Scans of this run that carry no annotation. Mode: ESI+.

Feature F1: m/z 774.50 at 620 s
371.100 752
393.085 565
409.053 558
752.464 629
757.423 999
759.383 694
760.228 545
763.189 800
765.168 609
768.485 866

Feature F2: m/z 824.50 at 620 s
802.251 573
803.399 442
805.421 520
806.271 512
806.449 469
812.523 768
817.342 386
817.472 999
818.465 738
819.454 622

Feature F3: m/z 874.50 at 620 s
409.060 279
839.519 257
856.544 999
857.560 288
860.338 325
861.518 726
862.503 463
864.730 290
865.525 369
869.121 260

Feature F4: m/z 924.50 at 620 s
901.570 256
904.768 260
905.355 305
905.552 300
906.348 229
908.059 224
909.557 229
921.348 232
921.494 999
922.500 648

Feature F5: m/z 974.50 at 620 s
958.525 458
958.726 547
958.930 769
959.328 517
966.532 444
966.735 594
966.933 839
967.135 804
967.332 999
967.529 453

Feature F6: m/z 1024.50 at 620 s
687.258 832
709.235 999
1002.556 641
1008.375 676
1011.235 563
1017.014 628
1020.512 564
1020.718 594
1022.259 814
1022.582 883

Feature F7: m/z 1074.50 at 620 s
725.215 777
731.234 999
747.205 617
748.203 453
1051.921 385
1054.589 414
1055.344 425
1055.592 395
1063.372 388
1072.129 347

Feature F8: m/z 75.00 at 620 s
53.004 122
58.065 117
59.052 999
60.062 60
60.084 96
61.037 185
65.039 66
69.045 195
70.065 60
72.080 61

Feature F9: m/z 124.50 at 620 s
58.065 703
59.049 165
59.072 254
65.039 101
70.063 158
73.064 97
91.052 82
107.074 84
118.086 999
119.089 94

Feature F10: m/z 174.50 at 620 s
91.053 142
103.052 180
120.081 230
130.066 446
131.071 137
133.061 168
135.045 274
149.023 272
157.094 166
162.112 999

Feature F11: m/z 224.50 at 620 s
73.064 328
91.052 316
149.023 999
159.064 446
165.053 530
188.074 391
205.160 998
217.112 374
220.181 330
222.115 391

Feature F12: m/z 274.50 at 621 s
149.024 999
150.025 106
211.084 105
212.096 98
213.105 91
226.076 95
227.120 156
240.091 134
241.100 396
255.115 429

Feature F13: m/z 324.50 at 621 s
212.099 195
227.119 223
240.093 186
241.099 782
255.115 999
256.119 260
283.111 988
284.115 338
301.120 662
302.125 307

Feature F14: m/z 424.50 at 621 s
133.086 319
177.112 234
299.138 999
301.121 345
355.122 244
377.113 298
393.081 654
402.282 260
409.055 743
415.253 233

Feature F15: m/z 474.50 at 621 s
147.067 367
341.020 835
355.123 536
393.089 356
429.087 524
445.119 999
446.126 335
462.162 323
464.191 358
465.191 347

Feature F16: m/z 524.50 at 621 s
281.054 999
282.053 308
355.131 249
415.046 238
416.043 247
462.271 260
503.111 404
509.276 225
514.303 254
519.149 276

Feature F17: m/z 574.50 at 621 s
355.130 916
393.086 519
551.236 446
553.267 574
560.310 999
563.239 492
564.367 504
565.267 879
566.268 452
569.294 592

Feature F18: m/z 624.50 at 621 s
301.119 999
355.069 350
355.125 426
608.345 577
609.343 205
610.185 776
611.187 403
612.186 338
613.319 197
617.248 212

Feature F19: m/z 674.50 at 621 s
301.116 45
323.100 207
324.104 43
355.127 999
356.130 267
357.129 49
371.102 34
655.229 39
657.344 30
667.275 31

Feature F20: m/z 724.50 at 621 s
371.100 999
372.103 247
373.101 140
377.108 329
378.114 79
393.082 501
394.086 108
409.057 156
703.239 110
709.246 260

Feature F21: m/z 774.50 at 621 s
393.085 650
409.059 562
436.186 459
752.466 841
757.416 999
758.227 477
758.431 451
763.182 570
765.392 553
768.495 590

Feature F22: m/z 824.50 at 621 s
409.060 348
802.254 448
805.439 426
806.268 363
812.530 677
817.428 999
817.488 353
818.442 585
819.408 343
824.500 368

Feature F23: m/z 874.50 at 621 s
852.510 353
855.739 295
856.546 999
860.528 310
861.500 867
862.508 501
863.368 329
865.334 310
870.320 292
870.529 286

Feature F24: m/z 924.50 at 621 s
900.571 244
903.536 249
905.158 270
905.548 366
906.519 257
907.533 262
912.755 258
921.496 999
922.181 361
922.517 552

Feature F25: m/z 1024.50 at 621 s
1003.351 777
1011.346 969
1013.096 978
1014.283 803
1014.478 948
1015.611 780
1018.613 834
1019.453 999
1020.125 811
1021.101 762

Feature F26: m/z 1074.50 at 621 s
725.217 786
731.229 999
732.237 539
747.207 767
1055.587 524
1057.120 514
1059.337 517
1063.359 601
1069.605 541
1071.651 459

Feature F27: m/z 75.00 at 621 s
53.000 96
58.036 61
58.064 49
59.051 999
60.046 134
60.080 90
61.034 205
69.043 171
70.064 140
72.079 89

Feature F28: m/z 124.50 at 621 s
58.066 789
59.050 139
59.073 246
65.041 87
70.066 150
72.083 91
73.066 91
84.081 96
115.062 83
118.087 999

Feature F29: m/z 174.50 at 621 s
70.066 336
91.055 306
103.044 551
120.082 242
130.067 547
135.047 290
149.024 363
152.064 282
162.114 999
172.105 263

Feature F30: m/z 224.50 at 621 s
73.064 321
91.053 280
131.090 311
149.021 999
159.066 299
181.091 283
205.158 722
206.160 274
207.158 279
220.182 317

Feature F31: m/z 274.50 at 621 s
149.024 999
150.026 135
198.082 100
211.092 85
212.095 203
213.104 98
227.120 181
240.090 104
241.099 361
255.114 622

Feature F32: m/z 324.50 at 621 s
227.119 237
240.092 176
241.099 702
242.101 195
255.115 999
256.118 274
283.110 960
284.113 274
301.120 655
302.125 395

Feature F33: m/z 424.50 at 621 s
133.085 207
138.051 153
299.139 999
300.145 212
301.117 193
377.102 168
393.076 217
402.285 322
409.052 303
420.266 155

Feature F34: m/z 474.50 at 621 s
140.069 344
337.089 529
341.021 999
393.084 410
429.088 603
430.085 324
445.118 732
446.113 324
453.155 339
463.187 356

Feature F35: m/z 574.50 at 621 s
355.129 999
393.084 381
534.191 464
553.251 412
555.262 441
556.260 433
560.323 545
565.264 914
567.266 610
569.305 499

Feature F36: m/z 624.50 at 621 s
301.117 999
355.071 449
355.124 353
607.323 306
608.335 713
609.355 253
610.182 900
611.178 834
612.178 575
613.312 246

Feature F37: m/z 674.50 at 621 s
323.102 235
324.105 49
327.080 38
355.127 999
356.132 231
357.131 51
429.091 34
655.251 30
655.316 40
669.307 30

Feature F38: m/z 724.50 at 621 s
371.101 999
372.105 259
373.102 130
377.111 272
393.083 358
409.057 138
703.235 124
704.240 74
709.247 148
710.244 136

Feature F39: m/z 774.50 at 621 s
393.086 771
436.183 979
752.464 999
753.475 901
758.218 820
758.370 752
763.185 770
768.494 859
769.316 855
772.440 823

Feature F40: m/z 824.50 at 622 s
784.231 235
802.225 312
803.425 306
804.216 226
805.923 245
812.514 410
817.430 999
818.415 217
818.495 212
819.418 309

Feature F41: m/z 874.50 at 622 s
852.510 366
853.524 442
856.532 999
857.547 487
860.519 385
861.326 359
861.511 738
862.506 583
863.527 454
866.348 396

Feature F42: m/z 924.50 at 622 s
900.557 304
900.964 218
901.560 204
902.548 235
904.957 204
905.546 205
908.530 205
915.523 215
921.491 999
922.495 612

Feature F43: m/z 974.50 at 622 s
957.359 388
958.728 501
958.923 466
959.336 452
966.532 390
966.741 519
966.934 705
967.131 999
967.331 814
967.526 405

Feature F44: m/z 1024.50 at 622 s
687.274 999
1003.310 813
1004.468 686
1008.438 582
1010.572 670
1012.951 600
1013.889 733
1018.108 689
1020.373 674
1021.472 799

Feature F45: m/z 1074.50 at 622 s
725.219 667
731.230 999
747.215 599
1054.560 499
1056.071 434
1057.333 423
1057.462 409
1060.855 502
1063.403 502
1068.131 421

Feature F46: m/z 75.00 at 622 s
51.022 32
53.003 61
53.039 57
58.069 87
59.053 999
60.052 99
60.081 50
61.041 123
69.046 176
70.065 66

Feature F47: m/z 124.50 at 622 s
58.066 625
59.051 195
59.073 114
65.039 93
70.066 168
72.081 98
73.065 154
114.066 122
118.087 999
121.030 121

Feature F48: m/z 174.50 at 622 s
107.048 207
118.075 158
120.080 293
130.065 538
135.043 350
149.020 398
162.111 999
163.039 223
163.120 157
165.066 179

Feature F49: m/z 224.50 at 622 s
93.070 385
149.026 781
159.066 567
165.056 663
205.159 999
207.169 335
217.108 420
219.172 333
220.184 470
222.115 407

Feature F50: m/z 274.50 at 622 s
149.024 999
150.026 95
211.087 88
212.096 147
213.100 85
226.074 75
227.119 143
240.088 102
241.097 332
255.114 530

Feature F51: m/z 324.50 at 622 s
227.119 210
240.091 170
241.098 727
242.101 214
255.114 904
256.118 200
283.109 999
284.114 380
301.120 675
302.124 384

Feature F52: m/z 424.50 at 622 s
133.087 202
138.053 170
185.119 123
299.141 999
300.145 204
301.121 151
321.120 205
393.085 287
402.285 296
409.056 354

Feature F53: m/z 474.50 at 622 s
147.068 327
221.088 295
337.099 396
341.023 749
393.086 288
429.089 583
445.117 999
446.125 454
447.127 287
463.285 271

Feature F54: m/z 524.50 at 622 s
281.053 999
282.055 278
355.128 285
415.038 235
503.115 354
505.278 265
507.239 265
516.291 282
519.138 309
520.155 263

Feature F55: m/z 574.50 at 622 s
355.125 999
553.261 479
554.307 360
555.277 448
560.328 663
562.301 481
563.269 492
565.250 686
567.286 414
571.284 455

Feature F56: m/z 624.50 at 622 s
301.117 999
303.168 292
355.070 601
355.123 349
605.258 248
608.339 607
609.347 424
610.179 726
611.181 475
612.177 405

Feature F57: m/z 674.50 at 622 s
323.101 231
324.102 66
327.075 50
355.128 999
356.130 225
357.132 62
655.232 36
662.381 33
667.271 36
669.322 37

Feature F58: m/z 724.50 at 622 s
371.102 999
372.106 199
373.103 138
377.112 309
393.084 416
394.087 98
409.057 156
703.247 86
709.249 208
710.258 81

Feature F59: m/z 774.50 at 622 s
436.186 418
752.462 999
753.466 633
757.413 722
758.219 504
759.225 542
763.181 544
767.354 438
768.348 851
768.493 517

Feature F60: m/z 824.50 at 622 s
801.444 315
802.241 314
803.260 279
804.252 412
806.441 344
812.515 526
816.475 398
817.411 999
818.448 747
819.451 359

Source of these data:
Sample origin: Homo sapiens
Instrument: TripleTOF 5600+
Method: SWATH positive mode
Material: serum
Clinical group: NASH with hepatocellular carcinoma
Data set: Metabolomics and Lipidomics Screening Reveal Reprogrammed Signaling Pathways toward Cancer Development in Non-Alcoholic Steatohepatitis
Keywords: NASH, HCC, Cancer, Metabolomics
